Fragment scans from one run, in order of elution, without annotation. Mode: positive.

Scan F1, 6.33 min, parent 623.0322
[125.9642, 5%] [269.9217, 6%] [287.9349, 4%] [289.9304, 8%] [291.9269, 5%] [331.9444, 13%] [351.9511, 11%] [353.9473, 5%] [373.9565, 4%] [391.9673, 4%] [393.9632, 24%] [395.9597, 5%] [413.9705, 16%] [415.9664, 14%] [455.9823, 22%] [457.9773, 7%] [475.9895, 24%] [477.9853, 37%] [540.0038, 100%] [541.0065, 9%] [558.0150, 33%] [623.0319, 82%]

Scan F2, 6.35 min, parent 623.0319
[125.9641, 4%] [269.9246, 4%] [287.9339, 4%] [289.9304, 7%] [329.9489, 5%] [331.9434, 12%] [333.9389, 4%] [351.9510, 8%] [353.9470, 4%] [373.9572, 5%] [393.9633, 24%] [413.9701, 14%] [415.9657, 12%] [455.9830, 17%] [457.9790, 6%] [475.9904, 22%] [477.9855, 36%] [478.9862, 4%] [540.0038, 100%] [541.0046, 9%] [558.0153, 33%] [623.0320, 84%]

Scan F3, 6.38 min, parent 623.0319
[125.9648, 5%] [269.9219, 6%] [287.9334, 5%] [289.9314, 7%] [290.9151, 5%] [331.9434, 15%] [333.9401, 4%] [351.9498, 7%] [373.9567, 4%] [393.9633, 26%] [395.9611, 5%] [413.9696, 16%] [415.9652, 15%] [455.9832, 21%] [457.9779, 8%] [475.9899, 23%] [477.9852, 38%] [478.9850, 4%] [540.0035, 100%] [541.0050, 9%] [558.0152, 34%] [623.0319, 85%]

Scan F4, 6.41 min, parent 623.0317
[125.9645, 4%] [269.9223, 4%] [287.9353, 5%] [289.9302, 7%] [290.9154, 5%] [291.9255, 4%] [309.9399, 4%] [331.9431, 12%] [351.9503, 9%] [373.9554, 4%] [393.9637, 25%] [413.9709, 16%] [415.9655, 13%] [455.9828, 21%] [457.9755, 6%] [475.9899, 23%] [477.9850, 39%] [478.9828, 4%] [540.0038, 100%] [541.0051, 11%] [558.0155, 33%] [623.0318, 86%]

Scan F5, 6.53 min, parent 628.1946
[167.0329, 8%] [223.0449, 44%] [224.0456, 15%] [225.0257, 33%] [266.9845, 19%] [281.0339, 9%] [283.2457, 11%] [284.9971, 45%] [285.9980, 13%] [286.9953, 9%] [299.0486, 73%] [300.0494, 23%] [341.0084, 7%] [355.0593, 100%] [356.0607, 38%] [357.0548, 16%] [359.0189, 25%] [371.0925, 17%] [372.0901, 10%] [429.0775, 7%] [625.0370, 27%] [625.2783, 7%]

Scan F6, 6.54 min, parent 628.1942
[167.0321, 12%] [207.0127, 10%] [223.0464, 65%] [224.0466, 17%] [225.0254, 33%] [281.0394, 15%] [283.2516, 10%] [284.9964, 73%] [285.9958, 19%] [286.9956, 12%] [299.0493, 74%] [300.0501, 20%] [301.0473, 15%] [303.0080, 10%] [355.0612, 100%] [356.0594, 55%] [357.0589, 14%] [358.0592, 11%] [359.0192, 29%] [360.0238, 13%] [371.0915, 22%] [429.0811, 10%]

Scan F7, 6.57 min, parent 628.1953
[73.0114, 13%] [149.0192, 9%] [223.0451, 69%] [224.0467, 12%] [225.0256, 40%] [266.9845, 10%] [281.0394, 18%] [284.9955, 67%] [285.9964, 14%] [286.9925, 11%] [299.0502, 83%] [300.0475, 16%] [301.0461, 10%] [341.0065, 10%] [355.0607, 100%] [356.0631, 41%] [357.0560, 24%] [359.0184, 31%] [360.0171, 10%] [371.0909, 21%] [373.0815, 9%] [625.0350, 13%]

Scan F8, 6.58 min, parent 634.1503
[223.0438, 7%] [225.0330, 13%] [226.0282, 5%] [227.0255, 6%] [283.2484, 6%] [285.0011, 9%] [286.9944, 7%] [287.9913, 12%] [300.0457, 9%] [301.0497, 10%] [305.0043, 6%] [311.2892, 10%] [329.2290, 6%] [355.0579, 6%] [356.0634, 9%] [357.0596, 27%] [358.0605, 15%] [359.0566, 11%] [361.0132, 7%] [374.0943, 5%] [634.1499, 100%]

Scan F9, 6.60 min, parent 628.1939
[73.0116, 13%] [149.0210, 12%] [223.0461, 69%] [225.0244, 44%] [226.0250, 11%] [266.9843, 13%] [281.0366, 13%] [284.9962, 37%] [285.9971, 11%] [286.9934, 11%] [299.0483, 51%] [300.0512, 17%] [301.0460, 8%] [341.0072, 13%] [355.0597, 100%] [356.0595, 33%] [357.0598, 23%] [359.0190, 27%] [360.0192, 9%] [361.0192, 8%] [371.0927, 12%] [625.0328, 16%]

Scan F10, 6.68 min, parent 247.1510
[70.0304, 4%] [83.0275, 3%] [98.0280, 9%] [107.0297, 10%] [120.0526, 14%] [124.0595, 100%] [125.0630, 4%] [148.0622, 24%] [154.0493, 13%] [165.0919, 9%]

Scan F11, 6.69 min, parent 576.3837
[166.0661, 4%] [573.4517, 5%] [574.4113, 4%] [574.5372, 4%] [576.3856, 100%]

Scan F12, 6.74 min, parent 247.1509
[103.0235, 5%] [107.0330, 5%] [120.0513, 13%] [124.0598, 100%] [125.0622, 3%] [148.0623, 22%] [154.0488, 6%] [165.0903, 4%]

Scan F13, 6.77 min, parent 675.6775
[83.0523, 4%] [95.0537, 4%] [97.0702, 5%] [100.0451, 5%] [109.0719, 5%] [111.0881, 5%] [114.0621, 4%] [121.0737, 4%] [128.0804, 4%] [135.0906, 9%] [142.0961, 4%] [149.1075, 5%] [156.1144, 4%] [163.1251, 5%] [184.1491, 3%] [212.1820, 3%] [303.2920, 17%] [304.2979, 4%] [321.3041, 28%] [322.3069, 8%] [338.3315, 100%] [339.3349, 29%]

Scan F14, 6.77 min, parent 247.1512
[65.9987, 4%] [83.0272, 5%] [107.0311, 10%] [120.0531, 8%] [124.0599, 100%] [125.0630, 6%] [148.0624, 32%] [154.0492, 6%]

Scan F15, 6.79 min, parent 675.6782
[83.0522, 6%] [95.0550, 5%] [97.0694, 10%] [100.0448, 6%] [109.0715, 7%] [111.0516, 5%] [111.0879, 9%] [114.0619, 8%] [121.0736, 5%] [125.1054, 5%] [128.0798, 6%] [135.0905, 10%] [142.0981, 7%] [149.1072, 9%] [156.1144, 6%] [163.1249, 6%] [303.2916, 24%] [304.2997, 6%] [321.3044, 32%] [322.3067, 8%] [338.3316, 100%] [339.3340, 30%]

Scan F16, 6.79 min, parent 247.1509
[83.0271, 4%] [107.0303, 7%] [120.0530, 9%] [124.0593, 100%] [125.0622, 7%] [148.0630, 27%] [154.0492, 4%] [165.0924, 10%]

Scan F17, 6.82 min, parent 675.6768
[95.0552, 4%] [97.0713, 6%] [111.0518, 3%] [111.0871, 7%] [121.0727, 4%] [128.0792, 7%] [135.0905, 5%] [137.1065, 5%] [139.0863, 3%] [149.1095, 7%] [156.1140, 6%] [163.1265, 5%] [177.1439, 4%] [184.1476, 5%] [198.1660, 4%] [226.1981, 4%] [254.2330, 4%] [303.2914, 11%] [321.3031, 33%] [322.3092, 8%] [338.3324, 100%] [339.3350, 25%]

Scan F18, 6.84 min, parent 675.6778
[83.0518, 5%] [95.0543, 5%] [97.0697, 12%] [109.0716, 8%] [111.0518, 5%] [111.0871, 8%] [114.0614, 6%] [121.0728, 7%] [128.0806, 9%] [135.0903, 7%] [139.0857, 5%] [149.1083, 8%] [156.1169, 5%] [163.1265, 5%] [177.1421, 6%] [226.1996, 5%] [303.2937, 19%] [304.2929, 5%] [321.3044, 33%] [322.3075, 11%] [338.3312, 100%] [339.3347, 32%]

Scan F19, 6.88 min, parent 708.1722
[73.0122, 5%] [223.0472, 13%] [224.0464, 7%] [225.0400, 8%] [227.0237, 6%] [284.9943, 14%] [285.9951, 6%] [286.9945, 10%] [299.0511, 12%] [301.0489, 8%] [343.0117, 6%] [355.0582, 11%] [356.0607, 17%] [357.0585, 15%] [358.0578, 13%] [359.0196, 6%] [361.0205, 7%] [373.0866, 9%] [431.0800, 9%] [432.0918, 5%] [537.4792, 10%] [708.1714, 100%]

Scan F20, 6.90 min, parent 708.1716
[223.0452, 5%] [224.0457, 7%] [225.0288, 7%] [226.0290, 4%] [227.0210, 5%] [282.0428, 4%] [284.9945, 5%] [285.9977, 4%] [286.9946, 5%] [299.0495, 8%] [300.0492, 7%] [301.0510, 8%] [355.0617, 11%] [356.0615, 13%] [357.0582, 28%] [358.0610, 10%] [360.0233, 8%] [361.0161, 9%] [362.0165, 8%] [432.0754, 4%] [537.4791, 5%] [708.1709, 100%]

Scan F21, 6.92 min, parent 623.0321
[125.9645, 5%] [269.9217, 4%] [287.9348, 5%] [289.9305, 8%] [290.9149, 4%] [329.9475, 5%] [331.9431, 12%] [351.9502, 9%] [353.9464, 5%] [373.9561, 5%] [393.9641, 24%] [395.9601, 5%] [413.9692, 14%] [415.9655, 14%] [455.9825, 21%] [457.9775, 6%] [475.9889, 22%] [477.9849, 36%] [540.0037, 100%] [541.0051, 8%] [558.0153, 33%] [623.0321, 75%]

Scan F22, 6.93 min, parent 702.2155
[149.0217, 8%] [167.0322, 10%] [223.0460, 45%] [224.0475, 10%] [225.0254, 29%] [266.9845, 10%] [281.0369, 9%] [284.9962, 41%] [299.0497, 51%] [300.0507, 17%] [341.0060, 8%] [355.0602, 100%] [356.0616, 35%] [357.0599, 20%] [359.0190, 55%] [360.0196, 11%] [361.0191, 10%] [371.0940, 26%] [372.0951, 11%] [373.0818, 11%] [429.0804, 17%] [430.0809, 10%]

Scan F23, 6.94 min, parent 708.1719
[149.0190, 5%] [223.0472, 8%] [224.0485, 5%] [225.0227, 11%] [284.9993, 6%] [285.9990, 6%] [286.9965, 14%] [299.0526, 19%] [300.0496, 15%] [301.0479, 9%] [302.0507, 6%] [355.0571, 8%] [356.0621, 13%] [357.0607, 28%] [358.0605, 13%] [359.0602, 6%] [360.0240, 12%] [361.0171, 16%] [362.0193, 8%] [429.0837, 6%] [537.4848, 5%] [708.1717, 100%]

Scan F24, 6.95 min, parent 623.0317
[269.9224, 5%] [287.9353, 4%] [289.9298, 7%] [290.9142, 5%] [291.9247, 4%] [329.9469, 5%] [331.9431, 14%] [351.9501, 10%] [353.9464, 5%] [373.9561, 5%] [393.9635, 25%] [395.9603, 6%] [413.9708, 14%] [415.9671, 14%] [455.9825, 20%] [457.9792, 7%] [475.9892, 26%] [477.9853, 36%] [540.0038, 100%] [541.0071, 9%] [558.0155, 35%] [623.0320, 82%]

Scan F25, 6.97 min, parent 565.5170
[95.0551, 6%] [109.0714, 7%] [119.0555, 4%] [190.8855, 4%] [281.2829, 22%] [282.2666, 100%] [283.2664, 18%] [284.2798, 5%] [299.2937, 16%] [309.3142, 12%] [309.3461, 4%] [310.2989, 80%] [311.3036, 20%] [312.3104, 6%] [327.3275, 18%] [563.3448, 4%] [563.4140, 7%] [565.5173, 9%]

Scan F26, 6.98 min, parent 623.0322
[125.9642, 4%] [269.9225, 5%] [287.9335, 4%] [289.9304, 7%] [290.9156, 5%] [291.9264, 4%] [329.9488, 4%] [331.9431, 12%] [333.9401, 4%] [351.9502, 9%] [353.9463, 5%] [393.9636, 22%] [413.9696, 14%] [415.9662, 13%] [455.9829, 20%] [457.9773, 6%] [475.9893, 25%] [477.9859, 37%] [540.0038, 100%] [541.0066, 9%] [558.0157, 31%] [623.0319, 78%]

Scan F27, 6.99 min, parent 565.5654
[281.2813, 14%] [282.2659, 100%] [283.2687, 17%] [284.2827, 5%] [299.2921, 22%] [300.2964, 4%] [309.3163, 16%] [310.3000, 95%] [311.3012, 19%] [312.3112, 5%] [327.3267, 15%] [328.3300, 4%] [563.4102, 5%] [565.5603, 4%]

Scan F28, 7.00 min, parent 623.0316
[125.9639, 4%] [269.9230, 5%] [287.9342, 5%] [289.9302, 8%] [290.9153, 5%] [329.9480, 4%] [331.9441, 13%] [333.9400, 4%] [351.9508, 11%] [353.9472, 4%] [373.9546, 4%] [393.9632, 24%] [413.9705, 15%] [415.9656, 13%] [455.9823, 20%] [457.9794, 7%] [475.9895, 23%] [477.9858, 39%] [540.0037, 100%] [541.0071, 8%] [558.0150, 34%] [623.0317, 82%]

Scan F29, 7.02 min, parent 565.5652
[281.2815, 20%] [282.2664, 100%] [283.2685, 21%] [284.2806, 6%] [299.2950, 11%] [300.2924, 4%] [309.3145, 11%] [310.2981, 79%] [311.3021, 26%] [312.3073, 4%] [327.3238, 19%] [328.3291, 7%] [563.4231, 4%] [565.5724, 3%]

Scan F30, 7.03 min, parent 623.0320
[125.9644, 4%] [289.9300, 8%] [290.9151, 4%] [291.9266, 5%] [329.9464, 5%] [331.9433, 13%] [333.9398, 4%] [351.9513, 9%] [353.9467, 4%] [373.9570, 4%] [393.9638, 25%] [395.9607, 5%] [413.9702, 15%] [415.9661, 14%] [455.9833, 21%] [457.9799, 7%] [475.9890, 26%] [477.9854, 38%] [540.0038, 100%] [541.0067, 10%] [558.0157, 34%] [623.0316, 85%]

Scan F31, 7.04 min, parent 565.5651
[281.2823, 17%] [282.2661, 94%] [283.2699, 25%] [284.2691, 4%] [299.2937, 19%] [300.2981, 4%] [309.3143, 17%] [310.2991, 100%] [311.3032, 24%] [327.3283, 19%] [328.3272, 5%] [563.4213, 3%]

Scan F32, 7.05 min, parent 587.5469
[413.9814, 3%] [475.9893, 3%] [558.0112, 21%] [585.4263, 12%] [586.0455, 8%] [587.5488, 100%]

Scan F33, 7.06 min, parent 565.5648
[281.2826, 15%] [282.2655, 100%] [283.2703, 24%] [284.2778, 4%] [299.2923, 18%] [300.2955, 4%] [309.3146, 21%] [310.2982, 89%] [311.3023, 27%] [327.3266, 17%] [328.3295, 5%] [565.5688, 4%]

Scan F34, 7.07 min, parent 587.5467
[326.1593, 2%] [437.1856, 2%] [455.9770, 2%] [475.9887, 5%] [558.0172, 15%] [585.4352, 8%] [587.5478, 100%]

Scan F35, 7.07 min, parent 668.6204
[283.2500, 100%] [284.2538, 20%] [297.2687, 4%] [309.2707, 5%] [311.2833, 88%] [312.2874, 21%] [551.5046, 5%] [622.0196, 5%] [668.6201, 32%]

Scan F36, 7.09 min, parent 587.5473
[263.1263, 2%] [310.3015, 3%] [413.9685, 2%] [455.9702, 2%] [475.9836, 3%] [558.0160, 18%] [559.0159, 3%] [585.4357, 5%] [586.0418, 5%] [587.5489, 100%]

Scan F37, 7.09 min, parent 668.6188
[283.2496, 95%] [284.2544, 25%] [311.2821, 100%] [312.2889, 23%] [622.0300, 5%] [668.6196, 32%]

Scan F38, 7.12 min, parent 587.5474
[558.0119, 12%] [585.4371, 4%] [587.5471, 100%]

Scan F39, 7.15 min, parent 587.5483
[80.9137, 1%] [310.2999, 2%] [393.9608, 2%] [413.9736, 1%] [455.9830, 2%] [475.1885, 1%] [475.9876, 2%] [531.2435, 1%] [558.0128, 10%] [585.4078, 1%] [586.0477, 5%] [587.5474, 100%]

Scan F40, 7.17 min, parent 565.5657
[281.2814, 14%] [282.2658, 100%] [283.2687, 24%] [299.2935, 16%] [300.2942, 6%] [309.3133, 19%] [310.2990, 96%] [311.3022, 21%] [327.3259, 18%] [328.3301, 5%] [565.5590, 3%]

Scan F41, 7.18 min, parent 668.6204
[283.2499, 100%] [284.2520, 20%] [285.2559, 4%] [311.2837, 92%] [312.2875, 17%] [666.6390, 3%] [668.6189, 26%]

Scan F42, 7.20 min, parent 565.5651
[281.2813, 14%] [282.2663, 96%] [283.2690, 23%] [299.2928, 17%] [300.2968, 4%] [309.3160, 18%] [310.2995, 100%] [311.3026, 28%] [312.3065, 3%] [327.3260, 16%] [328.3298, 5%] [565.5653, 4%]

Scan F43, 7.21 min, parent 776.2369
[194.9806, 16%] [223.0456, 29%] [225.0245, 13%] [281.0385, 12%] [284.9964, 23%] [297.0677, 10%] [299.0499, 58%] [300.0487, 13%] [301.0447, 9%] [341.0055, 11%] [355.0610, 100%] [356.0611, 36%] [357.0570, 21%] [359.0211, 32%] [360.0187, 16%] [361.0193, 9%] [371.0927, 25%] [372.0948, 11%] [373.0769, 7%] [429.0836, 14%] [430.0851, 7%] [445.1159, 7%]

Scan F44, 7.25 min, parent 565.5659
[281.2826, 14%] [282.2661, 100%] [283.2694, 21%] [299.2931, 17%] [300.2983, 6%] [309.3155, 15%] [310.2991, 98%] [311.3024, 21%] [327.3253, 18%] [328.3299, 5%] [565.5640, 3%]

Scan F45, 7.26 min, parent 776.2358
[149.0209, 9%] [167.0317, 8%] [194.9831, 8%] [223.0453, 34%] [225.0260, 14%] [281.0374, 12%] [284.9964, 23%] [285.9981, 8%] [297.0682, 9%] [299.0507, 51%] [300.0501, 17%] [341.0075, 12%] [355.0601, 100%] [356.0618, 41%] [357.0567, 22%] [359.0197, 46%] [360.0208, 13%] [361.0182, 8%] [371.0929, 26%] [372.0951, 9%] [429.0817, 20%] [430.0855, 8%]

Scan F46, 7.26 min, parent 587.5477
[363.0459, 1%] [419.1165, 3%] [420.1211, 1%] [455.9781, 1%] [475.1773, 4%] [475.9906, 1%] [476.1761, 1%] [531.2438, 3%] [558.0084, 4%] [585.4724, 1%] [586.0423, 2%] [587.5468, 100%]

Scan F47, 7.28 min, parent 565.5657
[281.2812, 15%] [282.2662, 100%] [283.2697, 22%] [299.2947, 19%] [300.2956, 5%] [309.3148, 17%] [310.2989, 94%] [311.3021, 25%] [312.3067, 3%] [327.3258, 14%] [328.3294, 3%] [565.5651, 4%]

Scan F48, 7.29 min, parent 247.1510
[70.0305, 3%] [107.0294, 7%] [120.0533, 15%] [124.0596, 100%] [148.0627, 23%] [154.0487, 7%] [165.0905, 9%]

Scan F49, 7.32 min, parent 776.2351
[73.0122, 8%] [149.0194, 8%] [194.9825, 22%] [223.0455, 21%] [224.0471, 9%] [225.0259, 13%] [266.9903, 10%] [284.9955, 23%] [297.0668, 10%] [299.0501, 59%] [300.0540, 12%] [341.0124, 9%] [355.0618, 100%] [356.0572, 31%] [357.0581, 19%] [359.0194, 28%] [360.0209, 12%] [361.0117, 11%] [371.0912, 31%] [372.0900, 9%] [429.0834, 26%] [430.0806, 10%]

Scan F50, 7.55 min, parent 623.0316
[125.9646, 4%] [289.9300, 7%] [290.9157, 5%] [291.9263, 4%] [329.9473, 4%] [331.9433, 12%] [349.9557, 4%] [351.9510, 8%] [353.9470, 5%] [373.9555, 5%] [393.9635, 24%] [395.9596, 5%] [413.9706, 15%] [415.9658, 14%] [455.9818, 21%] [457.9798, 7%] [475.9889, 24%] [477.9848, 38%] [540.0040, 100%] [541.0070, 9%] [558.0153, 33%] [623.0311, 87%]

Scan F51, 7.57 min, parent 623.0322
[289.9291, 9%] [290.9153, 5%] [291.9257, 4%] [311.9387, 4%] [329.9468, 5%] [331.9436, 12%] [333.9385, 4%] [351.9507, 9%] [353.9461, 5%] [373.9554, 5%] [393.9631, 21%] [395.9593, 5%] [413.9706, 15%] [415.9659, 15%] [455.9829, 19%] [457.9789, 7%] [475.9897, 22%] [477.9846, 36%] [540.0037, 100%] [541.0063, 9%] [558.0146, 33%] [623.0312, 86%]

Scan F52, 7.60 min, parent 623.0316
[269.9225, 4%] [287.9341, 5%] [289.9307, 8%] [290.9149, 5%] [291.9276, 4%] [331.9443, 13%] [333.9383, 4%] [351.9514, 8%] [353.9466, 5%] [373.9552, 5%] [393.9629, 23%] [395.9598, 5%] [413.9703, 13%] [415.9659, 12%] [455.9823, 20%] [457.9776, 8%] [475.9884, 22%] [477.9848, 34%] [540.0039, 100%] [541.0059, 8%] [558.0148, 32%] [623.0314, 80%]

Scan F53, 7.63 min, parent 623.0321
[269.9243, 5%] [289.9303, 6%] [291.9263, 5%] [311.9365, 4%] [329.9478, 5%] [331.9439, 12%] [333.9403, 5%] [351.9517, 9%] [353.9461, 5%] [373.9565, 5%] [393.9643, 24%] [395.9592, 4%] [413.9708, 16%] [415.9667, 14%] [455.9828, 19%] [457.9782, 7%] [475.9899, 23%] [477.9858, 36%] [540.0043, 100%] [541.0051, 10%] [558.0146, 32%] [623.0315, 75%]

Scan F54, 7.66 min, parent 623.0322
[125.9645, 5%] [287.9342, 5%] [289.9307, 7%] [291.9282, 4%] [309.9387, 4%] [331.9431, 12%] [351.9521, 8%] [352.9352, 4%] [353.9455, 4%] [373.9555, 4%] [393.9641, 22%] [395.9575, 4%] [413.9707, 13%] [415.9658, 13%] [455.9833, 18%] [457.9790, 5%] [475.9906, 22%] [477.9851, 36%] [540.0040, 100%] [541.0062, 9%] [558.0163, 30%] [623.0320, 80%]

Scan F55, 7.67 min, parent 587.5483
[393.9590, 6%] [475.9850, 3%] [531.4271, 3%] [558.0154, 21%] [585.2661, 3%] [586.0436, 7%] [587.5471, 100%]

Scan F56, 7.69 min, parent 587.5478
[197.0561, 3%] [558.0139, 28%] [585.4281, 4%] [587.5469, 100%]

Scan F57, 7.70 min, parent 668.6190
[283.2489, 91%] [284.2535, 18%] [311.2833, 100%] [312.2867, 26%] [313.2901, 5%] [513.2546, 6%] [514.2551, 4%] [569.3218, 4%] [629.3743, 5%] [665.3517, 6%] [668.6193, 26%]

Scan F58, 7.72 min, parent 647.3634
[588.5479, 2%] [647.3635, 100%]

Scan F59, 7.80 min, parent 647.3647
[608.4259, 5%] [609.4210, 2%] [645.4861, 3%] [645.5543, 2%] [647.3633, 100%]

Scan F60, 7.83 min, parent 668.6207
[283.2511, 90%] [284.2543, 22%] [311.2845, 100%] [312.2864, 22%] [313.2898, 3%] [495.2582, 4%] [629.3763, 4%] [665.4420, 4%] [668.6158, 15%]

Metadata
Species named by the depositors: Skin microbe isolates
Acquired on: impact HD
Preparation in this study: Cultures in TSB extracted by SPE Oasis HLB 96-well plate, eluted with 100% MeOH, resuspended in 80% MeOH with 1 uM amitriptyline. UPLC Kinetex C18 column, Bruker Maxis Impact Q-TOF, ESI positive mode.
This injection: extract: SPE HLB, 100% MeOH elution; setting: human skin isolate; material: culture extract of skin isolate; medium: TSB
Study: Human Skin Microbiome Isolates
Accession: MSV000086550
